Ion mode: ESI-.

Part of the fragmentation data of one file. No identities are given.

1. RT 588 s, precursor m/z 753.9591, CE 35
big peaks: [587.9301]
mid-size peaks: [588.9353	564.9935]
small peaks: [587.0044	565.9977]

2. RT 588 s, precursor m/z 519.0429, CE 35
big peaks: [353.0149]
mid-size peaks: [354.0169]
small peaks: [204.9990]

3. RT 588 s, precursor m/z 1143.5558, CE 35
big peaks: [1125.5415]
mid-size peaks: [1126.5435	1108.5170	1010.5146]
small peaks: [1107.5308	1109.5183	1011.5126]

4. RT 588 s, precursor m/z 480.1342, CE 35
big peaks: [314.1064]
mid-size peaks: [315.1096]
small peaks: [436.0009	396.9920	332.8912]

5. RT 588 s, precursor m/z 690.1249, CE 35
big peaks: [524.0965	353.0275]
mid-size peaks: [525.0999]
small peaks: [354.0308	600.9650]

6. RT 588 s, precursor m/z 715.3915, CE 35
big peaks: [679.4140]
mid-size peaks: [680.4169]

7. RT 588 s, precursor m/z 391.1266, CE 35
big peaks: [373.1153]
mid-size peaks: [322.8890	374.1181	356.0896]
small peaks: [322.8702	355.1046	300.8826	276.0995]

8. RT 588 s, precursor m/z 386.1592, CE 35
big peaks: [214.0482	341.9731]
mid-size peaks: [326.1369	297.9860	342.9755	152.9955	171.0061	237.9517	236.9488	368.1476]
small peaks: [339.9670	295.9777	140.0115	296.9823]

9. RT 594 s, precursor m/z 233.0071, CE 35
big peaks: [165.0190]
small peaks: [166.0223	134.0371]

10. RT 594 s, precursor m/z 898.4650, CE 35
big peaks: [569.3047]
mid-size peaks: [551.2942	856.4403	880.4519	570.3075	881.4403]
small peaks: [667.3043	527.2831	552.2773	857.4433	534.2672]

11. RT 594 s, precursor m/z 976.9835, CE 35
big peaks: [810.9548]
mid-size peaks: [811.9580]

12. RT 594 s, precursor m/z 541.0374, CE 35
big peaks: [375.0094	353.0274]
mid-size peaks: [376.0129	354.0307]
small peaks: [165.0190]

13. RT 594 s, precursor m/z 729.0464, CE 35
big peaks: [563.0174	396.9913]
mid-size peaks: [564.0209	353.0274]
small peaks: [397.9946]

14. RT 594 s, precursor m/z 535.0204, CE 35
big peaks: [368.9924]
mid-size peaks: [369.9955]
small peaks: [220.9765]

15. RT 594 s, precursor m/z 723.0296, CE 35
big peaks: [557.0003	390.9743]
mid-size peaks: [558.0035	391.9777]

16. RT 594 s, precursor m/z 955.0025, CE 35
big peaks: [788.9722]
mid-size peaks: [789.9758]

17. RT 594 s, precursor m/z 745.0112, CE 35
big peaks: [578.9824]
mid-size peaks: [579.9857]

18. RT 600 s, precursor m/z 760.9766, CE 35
big peaks: [594.9480]
mid-size peaks: [595.9515]
small peaks: [613.9335]

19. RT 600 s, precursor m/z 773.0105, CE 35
big peaks: [606.9814]
mid-size peaks: [607.9847]
small peaks: [353.0275]

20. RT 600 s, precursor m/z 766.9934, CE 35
big peaks: [600.9647]
mid-size peaks: [601.9680]

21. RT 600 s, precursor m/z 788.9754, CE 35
big peaks: [600.9644	640.9564]
mid-size peaks: [601.9677	622.9559	641.9598]
small peaks: [640.8942]

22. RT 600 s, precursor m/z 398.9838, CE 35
big peaks: [330.9958]
mid-size peaks: [263.0087	330.8389	381.1778	286.9700]
small peaks: [326.8870	330.9003	331.9991	218.9825]

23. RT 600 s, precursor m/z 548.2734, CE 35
big peaks: [518.2611	277.1190	530.2612]
mid-size peaks: [474.2714	519.2644	348.1561	531.2643	382.9693	278.1226	461.2393]
small peaks: [442.2298	486.2708	180.0664	475.2745]

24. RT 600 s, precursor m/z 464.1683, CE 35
big peaks: [165.0190]
mid-size peaks: [396.9913]
small peaks: [353.0274	166.0224	438.9649]

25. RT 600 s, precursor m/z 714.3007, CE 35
big peaks: [548.2717]
mid-size peaks: [549.2748]
small peaks: [566.8809]

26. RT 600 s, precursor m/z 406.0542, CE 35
big peaks: [358.0863]
mid-size peaks: [359.0893]

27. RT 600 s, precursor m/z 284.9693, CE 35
big peaks: [165.0190]
mid-size peaks: [247.9415]
small peaks: [121.0293	166.0224	248.9428]

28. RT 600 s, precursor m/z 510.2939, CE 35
big peaks: [382.2459]
mid-size peaks: [383.2497	400.2566	492.2816	408.2251	324.1678]
small peaks: [238.1195	298.1886]

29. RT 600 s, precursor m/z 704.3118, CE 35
big peaks: [686.2990	589.2833]
mid-size peaks: [669.2730	538.9227	571.2727	687.2929	539.0611	668.2895	554.2466	555.8111]
small peaks: [556.8167	656.2886	590.2855]

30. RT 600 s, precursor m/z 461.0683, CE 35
big peaks: [393.0798]
mid-size peaks: [394.0832]
small peaks: [414.9475	392.9664	415.0638	425.0172]
